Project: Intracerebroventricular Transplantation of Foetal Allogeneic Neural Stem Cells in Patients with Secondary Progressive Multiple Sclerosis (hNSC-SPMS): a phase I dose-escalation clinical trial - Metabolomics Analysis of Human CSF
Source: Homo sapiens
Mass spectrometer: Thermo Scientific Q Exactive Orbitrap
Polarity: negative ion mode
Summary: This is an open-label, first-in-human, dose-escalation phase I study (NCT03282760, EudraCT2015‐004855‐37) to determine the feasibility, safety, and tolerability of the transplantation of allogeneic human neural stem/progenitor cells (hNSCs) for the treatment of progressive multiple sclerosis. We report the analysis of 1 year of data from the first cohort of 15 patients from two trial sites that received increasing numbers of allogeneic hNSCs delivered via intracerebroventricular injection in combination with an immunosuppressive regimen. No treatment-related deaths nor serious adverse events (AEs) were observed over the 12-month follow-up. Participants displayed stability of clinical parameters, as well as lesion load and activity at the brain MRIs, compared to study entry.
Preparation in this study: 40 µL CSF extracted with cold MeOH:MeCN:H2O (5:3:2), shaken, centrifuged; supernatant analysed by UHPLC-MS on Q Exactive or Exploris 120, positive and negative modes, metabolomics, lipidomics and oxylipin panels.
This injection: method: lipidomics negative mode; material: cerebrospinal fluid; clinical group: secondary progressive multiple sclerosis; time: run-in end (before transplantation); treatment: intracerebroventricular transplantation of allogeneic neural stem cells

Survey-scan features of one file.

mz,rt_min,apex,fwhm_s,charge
279.1718,4.06,8.3e3,5,-
220.1091,4.06,8.0e3,4,-
289.0322,4.06,7.8e3,10,-
377.9864,4.06,7.4e3,4,-
143.0815,4.07,8.7e3,6,-
468.2893,4.08,1.0e4,11,-
320.9548,4.08,7.3e3,5,-
182.0928,4.09,9.6e3,18,-
502.2086,4.09,9.3e3,8,-
702.5427,4.09,9.0e3,6,-
239.2015,4.09,7.2e3,6,-
286.2028,4.09,6.6e3,3,-
222.9885,4.09,1.4e4,8,-
403.0002,4.09,1.1e4,4,-
171.0767,4.09,1.1e4,74,-
359.1504,4.09,7.7e3,4,-
207.0106,4.10,1.7e4,62,-
167.8336,4.10,8.8e3,10,-
243.1795,4.10,7.9e3,7,-
144.0656,4.11,2.8e4,76,-
214.1083,4.11,9.7e3,25,-
475.3837,4.12,9.3e3,13,-
1073.8459,4.12,7.5e3,5,-
173.0812,4.12,1.1e4,31,-
189.1126,4.12,8.8e3,5,-
155.0704,4.12,7.5e3,2,-
232.9648,4.13,2.0e4,47,-
198.1243,4.13,9.4e3,10,-
221.0489,4.13,9.2e3,11,-
393.9632,4.13,7.5e3,3,-
719.1491,4.13,7.0e3,5,-
223.3757,4.14,1.8e4,4,-
188.9712,4.14,1.1e4,34,-
142.0863,4.14,8.5e3,8,-
215.1287,4.14,8.2e3,15,-
139.0502,4.14,7.1e3,4,-
215.0926,4.14,1.1e4,47,-
131.0702,4.14,1.1e4,32,-
205.9973,4.14,7.6e3,2,-
292.2036,4.15,1.1e4,32,-
478.2171,4.15,9.2e3,3,-
159.0767,4.16,1.7e4,75,-
285.2711,4.16,9.8e3,14,-
259.1219,4.16,9.7e3,7,-
340.2036,4.16,9.6e3,10,-
242.1398,4.17,1.1e4,28,-
175.0870,4.17,1.1e4,15,-
204.1236,4.17,9.9e3,9,-
255.1717,4.17,8.2e3,6,-
265.1559,4.17,7.6e3,6,-
261.1457,4.17,1.7e4,92,-
234.1248,4.17,1.4e4,7,-
195.0771,4.17,1.1e4,15,-
142.0499,4.17,7.6e3,5,-
221.0668,4.18,1.3e4,55,-
175.1333,4.18,1.0e4,6,-
220.1090,4.18,8.5e3,5,-
300.0441,4.19,1.1e4,10,-
306.2008,4.19,1.1e4,30,-
454.1724,4.19,1.0e4,26,-
239.1588,4.19,8.0e3,7,-
201.1128,4.19,7.6e3,5,-
174.0012,4.19,2.1e4,66,-
205.0978,4.19,8.3e3,4,-
339.3270,4.19,7.2e3,4,-
199.0973,4.20,7.6e3,5,-
194.0929,4.21,1.1e4,18,-
199.0457,4.21,8.6e3,4,-
226.1082,4.22,9.5e3,15,-
1016.8542,4.22,1.2e4,20,-
202.0981,4.22,9.8e3,17,-
253.1559,4.22,8.6e3,3,-
212.9274,4.22,7.8e3,6,-
208.0975,4.22,7.4e3,3,-
202.1080,4.23,1.3e4,68,-
146.0812,4.23,1.0e4,11,-
145.0859,4.23,9.5e3,11,-
217.1191,4.24,1.6e4,60,-
292.0618,4.24,1.3e4,37,-
292.0257,4.24,1.2e4,38,-
164.9629,4.24,1.1e4,31,-
262.1562,4.24,9.6e3,19,-
953.8591,4.25,6.3e4,39,-
859.7076,4.25,1.1e4,14,-
275.0453,4.25,1.1e4,29,-
585.2858,4.25,7.6e3,4,-
702.5427,4.26,7.3e3,3,-
955.8626,4.26,2.5e4,38,-
408.2682,4.26,1.3e4,62,-
359.1504,4.26,8.5e3,4,-
227.1287,4.26,8.3e3,5,-
365.1644,4.27,1.6e4,71,-
391.3061,4.27,1.5e4,43,-
454.1721,4.27,1.1e4,2,-
554.3467,4.27,1.1e4,26,-
243.1795,4.27,9.8e3,9,-
192.0773,4.27,9.1e3,4,-
329.2885,4.28,5.8e4,60,-
471.3004,4.28,2.0e4,29,-
227.1400,4.28,8.8e3,4,-
511.3586,4.29,1.9e4,37,-
596.1220,4.29,9.4e3,18,-
407.2658,4.30,4.9e4,72,-
222.6790,4.30,2.1e4,3,-
191.8576,4.30,2.0e4,31,-
307.1948,4.30,1.3e4,44,-
425.2766,4.30,1.1e4,7,-
454.2089,4.30,8.1e3,4,-
954.8619,4.30,5.1e4,37,-
223.3755,4.30,3.0e4,4,-
468.2892,4.30,1.3e4,26,-
193.8537,4.30,1.1e4,25,-
222.6836,4.31,1.9e4,4,-
989.8355,4.31,1.2e4,18,1
524.0808,4.31,1.1e4,12,-
956.8628,4.31,1.1e4,21,-
289.0324,4.31,1.0e4,5,-
199.1084,4.31,9.6e3,12,-
605.4466,4.31,9.5e3,7,-
1017.8574,4.31,9.3e3,12,-
643.5757,4.31,9.0e3,11,-
198.9071,4.32,5.3e4,61,-
787.6736,4.32,1.3e4,25,-
574.1103,4.32,1.1e4,26,-
160.0970,4.32,8.8e3,8,-
195.0770,4.32,8.7e3,7,-
390.3130,4.33,1.2e5,57,1
173.8850,4.33,2.1e4,43,-
197.9298,4.33,1.2e4,33,-
229.1443,4.33,1.2e4,25,-
773.6343,4.33,1.1e4,12,-
379.0043,4.33,9.3e3,12,-
509.3621,4.33,5.1e4,48,-
309.1746,4.33,1.5e4,63,-
719.1494,4.33,1.1e4,8,-
371.1571,4.33,1.1e4,29,-
270.2524,4.33,9.9e3,7,-
391.1921,4.33,8.5e3,7,-
305.1977,4.34,8.3e4,65,1
265.1482,4.34,6.6e4,66,-
155.9102,4.34,3.1e4,61,-
1027.8964,4.34,1.9e4,26,1
673.0988,4.34,1.4e4,12,-
520.3928,4.34,1.3e4,31,-
271.9409,4.34,1.1e4,19,-
417.1924,4.35,5.6e4,44,-
184.9266,4.35,4.8e4,63,-
343.1919,4.35,2.1e4,65,-
152.9356,4.35,1.9e4,29,-
535.4099,4.35,1.9e4,16,-
200.9041,4.35,1.8e4,59,-
278.1881,4.35,1.8e4,56,-
281.1249,4.35,1.8e4,46,-
443.2427,4.35,1.8e4,61,-
330.2918,4.35,1.6e4,46,-
205.9973,4.35,1.2e4,26,-
239.0766,4.36,5.1e4,72,-
501.2054,4.36,3.6e4,56,-
164.8388,4.36,2.0e4,44,-
181.9521,4.36,2.0e4,30,-
719.3447,4.36,1.8e4,32,-
534.3545,4.36,1.2e4,41,-
704.5984,4.36,1.2e4,24,-
195.9691,4.36,1.1e4,57,-
475.3830,4.36,9.8e3,9,-
243.0534,4.36,8.6e3,4,-
297.1532,4.37,3.9e4,71,-
397.2449,4.37,1.4e4,73,-
292.2036,4.37,1.3e4,23,-
231.1431,4.37,1.0e4,48,-
448.0646,4.37,9.3e3,2,-
702.5428,4.37,7.8e3,3,-
477.2137,4.37,4.1e4,60,-
205.0899,4.37,1.5e4,64,-
218.8761,4.37,1.5e4,29,-
209.0929,4.37,1.1e4,7,-
289.0324,4.37,1.1e4,20,-
171.8879,4.38,3.4e4,51,-
375.2939,4.38,2.7e4,30,-
510.3644,4.38,2.3e4,21,-
365.2666,4.38,2.1e4,91,-
376.1854,4.38,2.1e4,35,-
312.1725,4.38,1.9e4,45,-
511.2341,4.38,1.9e4,57,-
181.0533,4.38,1.6e4,54,-
209.0851,4.38,1.4e4,57,-
154.9328,4.38,1.4e4,31,-
548.4247,4.38,1.2e4,43,-
702.3373,4.38,1.2e4,11,-
1098.9585,4.38,1.1e4,22,-
161.9128,4.38,1.1e4,6,-
300.0440,4.38,1.0e4,8,-
160.0970,4.38,7.9e3,3,-
187.1081,4.38,7.8e3,4,-
467.2869,4.39,3.5e4,67,-
222.9520,4.39,2.7e4,33,-
567.0065,4.39,1.7e4,28,-
365.2189,4.39,1.4e4,31,-
615.2967,4.39,1.1e4,10,-
680.5507,4.39,1.0e4,16,-
359.1505,4.39,1.0e4,4,-
166.8342,4.39,9.7e3,6,-
135.0440,4.39,8.7e3,7,-
241.1558,4.39,8.3e3,15,-
659.3233,4.39,7.6e3,4,-
210.9310,4.40,2.6e4,30,-
455.1655,4.40,1.6e4,38,-
200.1733,4.40,9.9e3,44,-
176.9595,4.40,8.8e3,4,-
571.1120,4.40,3.9e4,30,-
206.9741,4.40,3.3e4,32,-
245.8949,4.40,3.0e4,25,-
170.9104,4.40,1.3e4,29,-
1097.9554,4.40,1.2e4,25,-
172.9934,4.40,8.1e3,3,-
501.0878,4.41,1.6e4,32,-
279.1638,4.41,1.1e4,20,-
139.0060,4.42,4.3e4,61,-
357.1416,4.42,1.4e4,57,-
239.1587,4.42,1.3e4,24,-
339.3271,4.42,1.1e4,7,-
162.0188,4.42,9.9e3,10,-
320.9903,4.42,9.7e3,7,-
201.1127,4.42,8.4e3,5,-
150.0550,4.42,7.9e3,11,-
453.2055,4.42,3.3e4,29,-
208.9499,4.42,2.2e4,89,-
227.9730,4.42,1.2e4,10,-
490.2536,4.42,8.4e3,4,-
301.1448,4.43,7.6e4,70,-
225.9264,4.43,7.0e4,62,-
478.2532,4.43,6.4e4,63,-
179.9549,4.43,3.2e4,32,-
157.9073,4.43,2.5e4,54,-
236.9771,4.43,2.0e4,29,-
137.0266,4.43,1.6e4,45,-
413.2224,4.43,1.1e4,23,-
199.0972,4.43,9.4e3,5,-
473.2185,4.43,7.9e3,4,-
388.1772,4.44,8.4e3,3,-
761.3911,4.45,1.8e4,68,-
448.0650,4.45,1.2e4,17,-
237.0287,4.45,1.0e4,26,-
453.1692,4.45,5.0e4,55,-
223.3757,4.45,2.0e4,5,-
572.1125,4.45,1.8e4,32,-
243.1795,4.45,1.0e4,4,-
731.0134,4.45,9.7e3,6,-
214.1891,4.45,8.8e3,4,-
573.1094,4.46,2.4e4,30,-
222.6792,4.46,1.4e4,3,-
773.6344,4.46,1.1e4,2,-
277.1845,4.47,9.6e4,64,-
425.2766,4.47,1.2e4,15,-
359.1504,4.47,1.2e4,9,-
391.1921,4.47,1.1e4,12,-
171.0656,4.47,8.7e3,6,-
164.9627,4.47,7.2e3,4,-
412.1618,4.47,4.3e4,31,-
168.9133,4.47,1.7e4,31,-
717.6135,4.47,9.9e3,8,-
720.3473,4.47,7.3e3,5,-
204.1139,4.47,7.3e3,5,-
293.1801,4.48,2.9e4,62,-
469.0296,4.48,2.4e4,31,-
187.1334,4.48,9.8e3,5,-
375.1817,4.49,7.9e4,68,-
387.0267,4.49,4.3e4,36,-
126.9039,4.49,3.3e4,83,-
162.8416,4.49,2.2e4,34,-
551.0331,4.49,2.0e4,26,-
165.0581,4.49,1.7e4,35,-
273.9789,4.49,1.6e4,52,-
340.2035,4.49,1.2e4,21,-
357.0143,4.49,1.0e4,26,-
284.1620,4.49,8.2e3,3,-
142.0863,4.49,7.5e3,5,-
447.1345,4.50,2.0e4,57,-
302.1481,4.50,1.5e4,42,-
325.1846,4.51,8.6e4,68,-
211.9529,4.51,2.1e4,42,-
485.0039,4.51,1.6e4,31,-
200.1288,4.51,9.7e3,5,-
167.0193,4.51,8.5e3,8,-
403.0007,4.51,1.8e4,28,-
146.0812,4.51,8.9e3,4,-
413.1551,4.52,5.5e4,45,-
288.9956,4.52,2.7e4,48,-
701.3340,4.52,2.1e4,44,-
265.9474,4.52,1.4e4,31,-
373.0632,4.52,1.1e4,21,-
489.2495,4.53,2.6e4,66,1
173.0812,4.53,1.0e4,8,-
502.2084,4.54,1.4e4,17,-
429.1243,4.54,8.6e3,4,-
291.2004,4.54,6.3e4,66,-
211.9291,4.54,2.6e4,28,-
463.2346,4.54,2.3e4,25,-
524.1123,4.54,1.9e4,34,-
422.1914,4.54,1.9e4,28,-
301.0241,4.54,1.2e4,23,-
171.0142,4.54,9.7e3,15,-
215.1287,4.54,9.7e3,16,-
292.0256,4.54,8.0e3,3,-
182.9294,4.55,1.1e5,63,1
519.2968,4.55,1.9e4,32,-
299.2593,4.55,1.8e4,43,-
212.9274,4.55,1.5e4,28,-
290.9694,4.55,1.3e4,27,-
285.2710,4.55,1.3e4,24,-
773.6341,4.55,1.0e4,5,-
172.9934,4.55,8.5e3,5,-
298.1566,4.55,7.5e3,4,-
454.1724,4.56,1.5e4,22,-
497.1678,4.56,1.0e4,5,-
454.2088,4.56,9.7e3,6,-
222.6793,4.56,1.3e4,4,-
503.2022,4.56,1.2e4,34,-
275.0454,4.56,1.0e4,4,-
321.0506,4.56,8.9e3,4,-
596.1216,4.56,8.3e3,9,-
673.0992,4.56,7.8e3,10,-
263.9501,4.57,3.5e4,31,-
567.2971,4.57,1.9e4,33,-
215.0925,4.57,9.0e3,7,-
479.2557,4.58,1.5e4,53,-
320.9978,4.58,1.1e4,18,-
441.2534,4.58,1.1e4,12,-
279.2333,4.58,1.1e4,12,-
187.1333,4.58,1.0e4,4,-
702.3375,4.58,1.0e4,6,-
859.7072,4.58,8.7e3,3,-
161.9127,4.58,8.1e3,3,-
142.0192,4.58,7.7e3,5,-
311.1691,4.59,9.2e4,70,-
305.2160,4.59,2.3e4,59,-
414.1585,4.59,1.6e4,28,-
385.1728,4.59,9.2e3,5,-
242.1761,4.59,6.2e4,83,-
227.1076,4.59,4.9e4,71,-
418.1961,4.59,1.5e4,28,-
222.6838,4.59,1.2e4,4,-
371.1570,4.59,1.1e4,12,-
478.2171,4.60,1.2e4,25,-
231.1432,4.61,1.0e4,4,-
126.0548,4.61,9.6e3,7,-
288.0310,4.61,8.2e4,61,-
526.2532,4.61,7.1e4,63,-
166.9929,4.61,3.6e4,86,-
438.1771,4.61,1.5e4,32,-
535.4062,4.61,1.5e4,17,-
213.1241,4.61,1.1e4,3,-
270.2524,4.61,1.1e4,16,-
454.2088,4.61,1.1e4,5,-
171.0656,4.61,1.0e4,8,-
202.1081,4.61,1.0e4,11,-
182.1179,4.61,7.0e3,2,-
473.2185,4.62,1.1e4,11,-
161.0711,4.62,9.4e3,3,-
213.9259,4.62,8.2e3,11,-
205.0977,4.62,6.6e3,4,-
245.9838,4.63,1.0e4,14,-
429.1240,4.63,8.5e3,4,-
527.2565,4.64,1.8e4,28,-
292.0619,4.64,9.8e3,6,-
455.2022,4.65,1.3e4,22,-
196.8422,4.65,1.1e4,8,-
279.1638,4.65,1.0e4,5,-
243.1795,4.65,9.8e3,11,-
554.3466,4.65,8.6e3,8,-
495.2160,4.65,8.4e3,6,-
339.2003,4.65,4.9e4,68,-
227.9731,4.65,1.2e4,13,-
520.3930,4.65,1.0e4,5,-
615.2966,4.65,9.1e3,3,-
201.1128,4.65,8.8e3,13,-
618.4853,4.65,7.1e3,4,-
326.1881,4.66,2.0e4,62,-
490.2536,4.66,8.6e3,2,-
468.2892,4.66,8.3e3,5,-
257.1760,4.66,8.1e3,3,-
421.1873,4.67,6.9e4,72,-
198.0767,4.67,1.0e4,5,-
339.3270,4.67,9.3e3,6,-
243.8994,4.68,7.6e4,27,-
224.0321,4.68,7.1e4,11,-
359.1505,4.68,1.1e4,3,-
166.8345,4.68,1.1e4,15,-
207.1386,4.68,8.9e3,4,-
231.0904,4.68,7.9e3,10,-
195.9327,4.68,3.8e4,43,-
189.8609,4.68,2.9e4,28,-
178.9423,4.68,1.7e4,49,-
215.0926,4.68,7.9e3,5,-
165.8365,4.69,3.3e4,42,-
221.0669,4.69,1.0e4,26,-
275.0454,4.69,7.2e3,4,-
176.9803,4.70,1.0e5,31,1
163.8395,4.70,3.5e4,48,-
194.9551,4.70,3.4e4,32,-
